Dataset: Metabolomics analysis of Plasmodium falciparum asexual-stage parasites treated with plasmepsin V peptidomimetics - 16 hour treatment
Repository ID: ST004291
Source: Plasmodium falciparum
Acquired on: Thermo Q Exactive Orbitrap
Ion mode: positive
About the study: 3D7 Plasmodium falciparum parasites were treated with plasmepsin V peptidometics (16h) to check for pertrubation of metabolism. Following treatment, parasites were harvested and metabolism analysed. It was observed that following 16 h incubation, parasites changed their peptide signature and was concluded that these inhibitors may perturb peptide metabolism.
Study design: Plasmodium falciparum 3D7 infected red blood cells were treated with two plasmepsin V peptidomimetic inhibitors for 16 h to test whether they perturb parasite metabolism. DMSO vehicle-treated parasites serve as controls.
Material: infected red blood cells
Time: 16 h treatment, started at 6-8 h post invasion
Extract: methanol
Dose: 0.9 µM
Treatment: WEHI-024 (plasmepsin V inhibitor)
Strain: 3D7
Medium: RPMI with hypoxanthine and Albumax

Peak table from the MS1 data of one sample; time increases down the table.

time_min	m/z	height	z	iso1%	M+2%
8.46	759.319	5.4e4	-	-	-
8.46	340.189	5.4e4	-	-	-
8.46	227.152	5.3e4	-	-	-
8.46	453.236	3.9e4	-	-	-
8.47	999.774	8.7e4	-	-	-
8.47	843.301	7.5e4	-	-	-
8.47	227.199	6.5e4	-	-	-
8.47	128.962	6.4e4	-	-	-
8.47	236.922	4.6e4	-	-	-
8.49	579.864	1.2e5	-	-	-
8.49	760.790	8.3e4	-	-	-
8.49	250.188	5.5e4	-	-	-
8.49	257.150	3.8e4	-	-	-
8.50	1030.776	1.4e5	-	-	-
8.50	130.966	7.1e4	-	-	-
8.50	495.882	5.2e4	-	-	-
8.52	242.099	3.2e5	-	-	-
8.52	268.104	2.3e5	1	5	-
8.52	1032.752	7.0e4	-	-	-
8.52	790.319	6.4e4	-	-	-
8.52	327.008	5.9e4	-	-	-
8.52	239.113	4.1e4	-	-	-
8.54	128.971	7.6e4	-	-	-
8.54	302.117	4.6e4	-	-	-
8.54	581.836	4.5e4	-	-	-
8.55	559.856	8.4e4	-	-	-
8.55	864.781	6.3e4	-	-	-
8.55	928.757	4.9e4	-	-	-
8.55	698.541	3.8e4	-	-	-
8.57	340.302	8.8e4	-	-	-
8.57	128.962	6.6e4	-	-	-
8.57	118.122	3.8e4	-	-	-
8.57	519.839	3.7e4	-	-	-
8.58	592.798	8.2e4	-	-	-
8.58	506.873	7.2e4	-	-	-
8.58	453.409	6.9e4	-	-	-
8.58	297.921	5.5e4	-	-	-
8.58	528.854	4.2e4	-	-	-
8.58	251.069	4.1e4	-	-	-
8.58	235.688	3.9e4	-	-	-
8.60	302.149	1.8e5	-	-	-
8.60	190.050	5.6e4	-	-	-
8.60	148.039	4.3e4	-	-	-
8.60	163.133	4.2e4	-	-	-
8.60	160.133	3.8e4	-	-	-
8.60	728.321	3.6e4	-	-	-
8.62	173.080	5.8e4	-	-	-
8.62	779.830	3.8e4	-	-	-
8.63	413.859	1.6e5	-	-	-
8.63	853.792	1.1e5	-	-	-
8.63	185.042	5.6e4	-	-	-
8.63	236.073	5.0e4	-	-	-
8.63	1242.697	4.8e4	-	-	-
8.63	245.095	4.4e4	-	-	-
8.63	723.473	4.1e4	-	-	-
8.63	262.645	3.7e4	-	-	-
8.65	969.775	6.0e4	-	-	-
8.65	1011.265	5.4e4	-	-	-
8.65	720.773	4.1e4	-	-	-
8.65	188.031	4.0e4	-	-	-
8.65	303.153	3.8e4	-	-	-
8.65	231.123	3.7e4	-	-	-
8.66	1105.737	7.4e4	-	-	-
8.66	1189.719	6.4e4	-	-	-
8.68	215.139	1.8e5	-	-	-
8.68	1158.724	7.5e4	-	-	-
8.68	1116.734	6.1e4	-	-	-
8.68	1273.696	5.8e4	-	-	-
8.68	539.847	4.7e4	-	-	-
8.69	100.112	1.0e5	-	-	-
8.69	130.958	7.5e4	-	-	-
8.69	1041.761	6.8e4	-	-	-
8.69	717.329	4.4e4	-	-	-
8.71	357.282	7.7e4	-	-	-
8.71	177.091	6.5e4	-	-	-
8.71	801.812	5.3e4	-	-	-
8.71	190.107	5.2e4	-	-	-
8.71	927.781	5.0e4	-	-	-
8.71	226.180	4.4e4	-	-	-
8.71	706.340	4.2e4	-	-	-
8.71	150.026	3.8e4	-	-	-
8.71	782.564	3.7e4	-	-	-
8.73	251.164	7.1e4	-	-	-
8.73	452.358	7.0e4	-	-	-
8.73	128.970	5.9e4	-	-	-
8.73	466.843	5.9e4	-	-	-
8.73	130.966	5.8e4	-	-	-
8.73	499.828	5.0e4	-	-	-
8.73	342.245	3.8e4	-	-	-
8.74	340.329	5.6e4	-	-	-
8.74	475.873	4.6e4	-	-	-
8.74	132.965	4.1e4	-	-	-
8.74	424.278	4.0e4	-	-	-
8.76	621.855	1.5e5	-	-	-
8.77	393.863	8.8e4	-	-	-
8.77	151.032	6.2e4	-	-	-
8.77	227.137	4.9e4	-	-	-
8.77	453.465	4.3e4	-	-	-
8.77	230.139	3.9e4	-	-	-
8.77	1011.267	3.7e4	-	-	-
8.77	403.885	3.7e4	-	-	-
8.79	151.061	2.3e5	1	8	-
8.79	173.043	3.8e4	-	-	-
8.80	114.091	8.8e4	-	-	-
8.80	343.160	8.6e4	-	-	-
8.80	128.936	7.4e4	-	-	-
8.80	1074.735	6.9e4	-	-	-
8.80	266.150	4.9e4	-	-	-
8.80	969.273	4.7e4	2	75	-
8.82	128.963	6.3e4	-	-	-
8.84	927.283	6.0e4	-	-	-
8.84	1032.753	3.8e4	-	-	-
8.85	915.791	1.3e5	-	-	-
8.85	948.765	8.0e4	-	-	-
8.85	675.338	4.0e4	-	-	-
8.87	937.774	8.9e4	-	-	-
8.87	342.264	4.3e4	-	-	-
8.87	691.419	3.6e4	-	-	-
8.87	801.311	3.5e4	-	-	-
8.88	256.059	1.1e5	-	-	-
8.88	166.975	7.2e4	-	-	-
8.88	456.351	6.7e4	-	-	-
8.88	526.373	3.8e4	-	-	-
8.88	320.904	3.8e4	-	-	-
8.90	1242.701	5.4e4	-	-	-
8.91	100.112	1.1e5	-	-	-
8.91	132.065	9.8e4	-	-	-
8.91	717.331	4.0e4	-	-	-
8.91	1053.260	3.9e4	-	-	-
8.93	361.139	2.0e5	-	-	-
8.93	1094.746	1.1e5	-	-	-
8.93	128.935	8.4e4	-	-	-
8.93	128.943	6.1e4	-	-	-
8.93	146.081	5.1e4	-	-	-
8.93	212.059	5.0e4	-	-	-
8.93	790.320	4.8e4	-	-	-
8.95	151.096	6.2e4	-	-	-
8.95	302.565	5.4e4	-	-	-
8.95	340.204	5.3e4	-	-	-
8.95	623.828	4.4e4	-	-	-
8.95	759.319	4.1e4	-	-	-
8.95	958.282	4.1e4	-	-	-
8.95	118.122	3.8e4	-	-	-
8.96	1136.740	1.3e5	-	-	-
8.96	1063.746	7.3e4	-	-	-
8.96	383.120	6.5e4	-	-	-
8.96	276.914	4.3e4	-	-	-
8.98	284.222	6.4e4	-	-	-
8.98	227.218	4.9e4	-	-	-
8.98	277.730	4.5e4	-	-	-
8.98	362.142	4.3e4	-	-	-
8.99	506.873	7.9e4	-	-	-
9.01	928.755	5.4e4	-	-	-
9.01	497.854	4.2e4	-	-	-
9.01	611.867	4.0e4	-	-	-
9.01	274.121	3.9e4	-	-	-
9.01	717.330	3.8e4	-	-	-
9.03	414.234	8.7e4	-	-	-
9.03	581.837	4.3e4	-	-	-
9.03	142.086	4.0e4	-	-	-
9.03	528.888	3.8e4	-	-	-
9.04	780.801	6.0e4	-	-	-
9.04	128.963	5.8e4	-	-	-
9.04	227.130	5.2e4	-	-	-
9.04	782.773	4.8e4	-	-	-
9.04	1083.753	4.8e4	-	-	-
9.04	227.213	4.6e4	-	-	-
9.06	663.847	1.6e5	-	-	-
9.06	340.328	7.4e4	-	-	-
9.06	128.969	6.6e4	-	-	-
9.06	218.174	5.1e4	-	-	-
9.06	453.449	4.6e4	-	-	-
9.06	1032.751	4.6e4	-	-	-
9.06	1012.735	4.6e4	-	-	-
9.06	212.129	4.1e4	-	-	-
9.07	212.033	1.1e5	-	-	-
9.07	340.314	5.1e4	-	-	-
9.07	475.873	5.0e4	-	-	-
9.07	85.028	4.1e4	-	-	-
9.09	199.169	6.7e4	-	-	-
9.09	1189.719	6.2e4	-	-	-
9.09	528.855	5.1e4	-	-	-
9.09	195.065	4.0e4	-	-	-
9.10	1178.728	8.9e4	-	-	-
9.10	252.133	7.0e4	-	-	-
9.10	340.339	6.8e4	-	-	-
9.10	128.937	6.4e4	-	-	-
9.10	222.112	6.1e4	-	-	-
9.10	227.138	5.8e4	-	-	-
9.10	453.238	4.9e4	-	-	-
9.10	424.278	4.9e4	-	-	-
9.10	158.154	4.8e4	-	-	-
9.10	159.149	4.7e4	-	-	-
9.10	146.117	4.0e4	-	-	-
9.10	227.219	3.9e4	-	-	-
9.10	280.162	3.7e4	-	-	-
9.12	1147.727	5.7e4	-	-	-
9.12	1158.718	4.6e4	-	-	-
9.12	874.301	4.2e4	-	-	-
9.14	462.348	1.1e5	2	60	-
9.14	452.359	6.1e4	-	-	-
9.14	235.688	4.7e4	-	-	-
9.14	706.339	4.4e4	-	-	-
9.14	172.116	4.2e4	-	-	-
9.15	990.755	9.3e4	-	-	-
9.15	1041.763	7.2e4	-	-	-
9.15	948.766	6.6e4	-	-	-
9.15	549.868	5.0e4	-	-	-
9.17	527.886	6.7e4	-	-	-
9.17	801.310	5.8e4	-	-	-
9.17	885.291	4.6e4	2	110	-
9.17	236.922	4.5e4	-	-	-
9.17	497.337	4.3e4	-	-	-
9.17	132.964	4.2e4	-	-	-
9.18	393.311	5.1e4	-	-	-
9.18	682.517	4.2e4	-	-	-
9.18	374.236	4.1e4	-	-	-
9.18	581.837	4.0e4	-	-	-
9.21	412.795	4.6e4	-	-	-
9.21	348.773	4.1e4	-	-	-
9.23	373.232	2.0e5	-	-	-
9.23	665.820	4.9e4	-	-	-
9.23	499.827	4.7e4	-	-	-
9.23	633.347	4.5e4	-	-	-
9.25	131.162	1.2e5	-	-	-
9.25	128.070	5.0e4	-	-	-
9.25	215.094	4.3e4	-	-	-
9.26	210.133	1.5e5	-	-	-
9.26	298.150	6.3e4	-	-	-
9.26	760.791	5.5e4	-	-	-
9.26	717.829	4.6e4	-	-	-
9.26	156.077	3.9e4	-	-	-
9.28	1021.754	9.0e4	-	-	-
9.28	1074.737	6.3e4	-	-	-
9.28	1116.734	4.1e4	-	-	-
9.29	392.286	7.8e4	-	-	-
9.29	185.042	5.1e4	-	-	-
9.29	1262.709	4.5e4	-	-	-
9.29	342.244	4.3e4	-	-	-
9.29	150.112	4.0e4	-	-	-
9.31	122.081	5.0e4	-	-	-
9.31	363.244	4.0e4	-	-	-
9.32	895.782	8.8e4	-	-	-
9.32	696.818	6.5e4	-	-	-
9.32	969.774	4.6e4	-	-	-
9.32	215.128	4.0e4	-	-	-
9.36	100.112	9.2e4	-	-	-
9.36	167.106	3.7e4	-	-	-
9.37	114.066	2.3e5	-	-	-
9.37	928.755	4.2e4	-	-	-
9.39	343.197	2.2e5	-	-	-
9.39	162.076	6.6e4	-	-	-
9.39	780.803	6.4e4	-	-	-
9.39	374.235	5.1e4	-	-	-
9.40	1200.713	5.5e4	-	-	-
9.40	759.319	4.3e4	-	-	-
9.40	1011.764	4.1e4	-	-	-
9.42	124.087	4.7e4	-	-	-
9.44	177.127	1.4e5	-	-	-
9.44	1041.763	7.4e4	-	-	-
9.44	230.248	5.7e4	-	-	-
9.44	717.329	4.4e4	-	-	-
9.44	192.123	4.4e4	-	-	-
9.45	179.106	1.6e5	-	-	-
9.45	104.070	9.8e4	-	-	-
9.45	130.966	9.0e4	-	-	-
9.45	413.790	7.3e4	-	-	-
9.45	495.882	7.2e4	-	-	-
9.45	308.568	6.7e4	-	-	-
9.45	342.264	6.2e4	-	-	-
9.45	88.075	5.6e4	-	-	-
9.45	344.200	5.0e4	-	-	-
9.47	769.810	1.2e5	-	-	-
9.47	250.118	1.1e5	-	-	-
9.47	100.112	8.6e4	-	-	-
9.47	227.152	6.7e4	-	-	-
9.47	173.080	5.8e4	-	-	-
9.47	352.754	5.7e4	-	-	-
9.47	226.180	5.6e4	-	-	-
9.47	360.255	5.0e4	-	-	-
9.47	317.171	4.7e4	-	-	-
9.47	326.280	4.0e4	-	-	-
9.47	257.151	3.8e4	-	-	-
9.47	453.428	3.5e4	-	-	-
9.48	748.328	4.9e4	-	-	-
9.48	114.055	4.6e4	-	-	-
9.50	225.098	2.1e5	-	-	-
9.50	158.117	1.3e5	-	-	-
9.50	258.279	1.1e5	-	-	-
9.50	340.225	8.0e4	-	-	-
9.50	780.795	5.5e4	-	-	-
9.50	350.267	5.1e4	-	-	-
9.50	539.846	4.7e4	-	-	-
9.50	118.122	4.0e4	-	-	-
9.51	200.128	1.7e5	-	-	-
9.51	195.122	1.1e5	-	-	-
9.51	677.209	5.9e4	-	-	-
9.53	275.913	3.7e4	-	-	-
9.53	665.817	3.7e4	-	-	-
9.55	383.217	7.4e4	-	-	-
9.55	188.032	5.1e4	-	-	-
9.56	245.186	7.8e4	-	-	-
9.58	276.195	7.5e4	-	-	-
9.58	128.943	3.5e4	-	-	-
9.59	349.264	3.8e5	-	-	-
9.59	166.050	2.6e5	1	7	-
9.59	268.190	1.7e5	-	-	-
9.59	219.097	1.4e5	-	-	-
9.59	464.333	1.3e5	-	-	-
9.59	462.850	9.3e4	-	-	-
9.59	212.074	8.8e4	-	-	-
9.59	88.075	7.7e4	-	-	-
9.59	174.076	7.0e4	-	-	-
9.59	327.008	5.3e4	-	-	-
9.59	612.835	4.8e4	-	-	-
9.61	192.138	1.4e5	-	-	-
9.61	235.081	1.3e5	-	-	-
9.61	161.096	1.2e5	-	-	-
9.61	618.180	1.1e5	-	-	-
9.61	236.073	9.2e4	-	-	-
9.61	340.302	9.1e4	-	-	-
9.61	300.204	8.8e4	-	-	-
9.61	99.091	8.7e4	-	-	-
9.61	251.164	8.6e4	-	-	-
9.61	235.688	8.1e4	-	-	-
9.61	241.081	6.2e4	-	-	-
9.62	676.206	1.0e5	-	-	-
9.62	559.856	6.0e4	-	-	-
9.62	215.094	5.8e4	-	-	-
9.62	399.996	5.8e4	-	-	-
9.62	348.772	5.3e4	-	-	-
9.62	535.015	5.0e4	-	-	-
9.64	347.123	8.8e4	-	-	-
9.64	199.217	5.1e4	-	-	-
9.64	340.203	4.4e4	-	-	-
9.67	421.979	6.2e4	-	-	-
9.69	614.181	8.2e4	-	-	-
9.70	210.050	1.3e5	-	-	-
9.72	343.306	9.7e4	-	-	-
9.72	277.104	9.5e4	-	-	-
9.73	239.008	1.4e5	-	-	-
9.73	161.096	9.8e4	-	-	-
9.73	709.903	9.7e4	-	-	-
9.73	239.196	7.1e4	-	-	-
9.73	667.913	4.6e4	-	-	-
9.75	250.042	2.2e5	-	-	-
9.75	239.138	2.0e5	-	-	-
9.75	277.229	1.7e5	-	-	-
9.75	227.677	1.7e5	-	-	-
9.75	316.014	9.4e4	-	-	-
9.75	392.286	8.7e4	-	-	-
9.75	356.006	8.5e4	-	-	-
9.75	656.168	4.2e4	-	-	-
9.77	244.111	3.2e5	-	-	-
9.77	195.102	2.6e5	-	-	-
9.77	263.168	2.4e5	-	-	-
9.77	245.186	1.1e5	-	-	-
9.77	186.124	9.8e4	-	-	-
9.77	131.118	5.3e4	-	-	-
9.78	400.244	9.0e4	-	-	-
9.78	202.144	8.8e4	-	-	-
9.78	360.254	3.5e4	-	-	-
9.80	349.766	2.1e5	-	-	-
9.80	159.014	1.5e5	-	-	-
9.80	212.084	1.0e5	-	-	-
9.80	200.054	9.5e4	-	-	-
9.83	137.022	2.3e5	-	-	-
9.83	100.112	1.8e5	-	-	-
9.83	175.001	1.5e5	-	-	-
9.83	195.122	1.4e5	-	-	-
9.84	404.184	2.8e5	-	-	-
9.84	197.078	2.0e5	-	-	-
9.84	410.974	1.5e5	-	-	-
9.86	331.755	1.7e5	-	-	-
9.86	239.202	1.6e5	-	-	-
9.86	370.955	1.3e5	-	-	-
9.87	160.024	2.8e5	-	-	-
9.87	99.091	2.1e5	-	-	-
9.87	239.005	1.6e5	-	-	-
9.89	441.089	1.6e5	-	-	-
9.89	348.974	1.5e5	-	-	-
9.91	200.128	2.3e5	-	-	-
9.91	286.974	1.6e5	-	-	-
9.91	88.075	1.5e5	-	-	-
9.91	340.237	1.0e5	-	-	-
9.91	297.071	8.6e4	-	-	-
9.92	137.005	3.8e5	-	-	-
9.92	137.085	2.2e5	-	-	-
9.92	697.537	2.2e5	-	-	-
9.92	110.035	2.0e5	-	-	-
9.92	413.789	6.7e4	-	-	-
9.94	171.149	1.4e5	-	-	-
9.94	751.894	7.1e4	-	-	-
9.95	411.015	3.0e5	-	-	-
9.95	383.137	2.1e5	-	-	-
9.95	419.108	2.0e5	-	-	-
9.95	724.959	5.9e4	-	-	-
9.97	813.679	6.4e4	-	-	-
9.97	424.863	6.3e4	-	-	-
9.98	268.140	3.6e5	-	-	-
